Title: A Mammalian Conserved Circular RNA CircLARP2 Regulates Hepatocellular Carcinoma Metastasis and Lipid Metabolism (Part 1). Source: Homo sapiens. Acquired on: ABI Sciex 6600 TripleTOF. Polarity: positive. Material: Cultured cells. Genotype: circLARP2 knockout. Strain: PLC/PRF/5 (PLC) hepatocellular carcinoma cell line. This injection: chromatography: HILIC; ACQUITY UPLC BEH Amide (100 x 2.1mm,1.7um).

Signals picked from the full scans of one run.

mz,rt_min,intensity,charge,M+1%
636.584,8.00,3.9e3,-,-
1007.547,8.00,3.8e3,-,-
116.070,8.00,3.7e3,-,-
863.324,8.00,3.0e3,-,-
225.013,8.00,2.9e3,-,-
755.918,8.00,2.8e3,-,-
413.259,8.00,2.4e3,-,-
223.074,8.01,2.2e4,-,-
276.153,8.01,8.8e3,-,-
196.072,8.01,7.8e3,-,-
186.052,8.01,7.7e3,-,-
863.470,8.01,6.5e3,-,-
654.060,8.01,6.2e3,1,31
176.123,8.01,6.1e3,-,-
303.048,8.01,4.7e3,-,-
261.036,8.01,4.7e3,-,-
127.038,8.01,3.8e3,-,-
192.032,8.01,3.5e3,-,-
294.153,8.01,3.4e3,-,-
1069.801,8.01,3.2e3,-,-
337.088,8.01,3.2e3,-,-
425.137,8.01,3.2e3,-,-
292.101,8.01,2.6e3,-,-
344.135,8.01,2.4e3,-,-
542.064,8.01,2.4e3,-,-
282.116,8.02,1.1e4,-,-
203.048,8.02,3.6e3,-,-
280.136,8.02,3.6e3,-,-
352.114,8.04,2.1e4,-,-
598.063,8.04,1.7e4,-,-
603.021,8.04,1.5e4,1,18
860.064,8.04,6.7e3,3,83
613.153,8.04,4.0e3,-,-
274.972,8.04,4.0e3,-,-
635.591,8.04,3.9e3,-,-
349.068,8.04,3.1e3,-,-
406.178,8.04,2.6e3,-,-
336.045,8.04,2.6e3,-,-
284.077,8.04,2.5e3,-,-
332.073,8.05,4.8e3,-,-
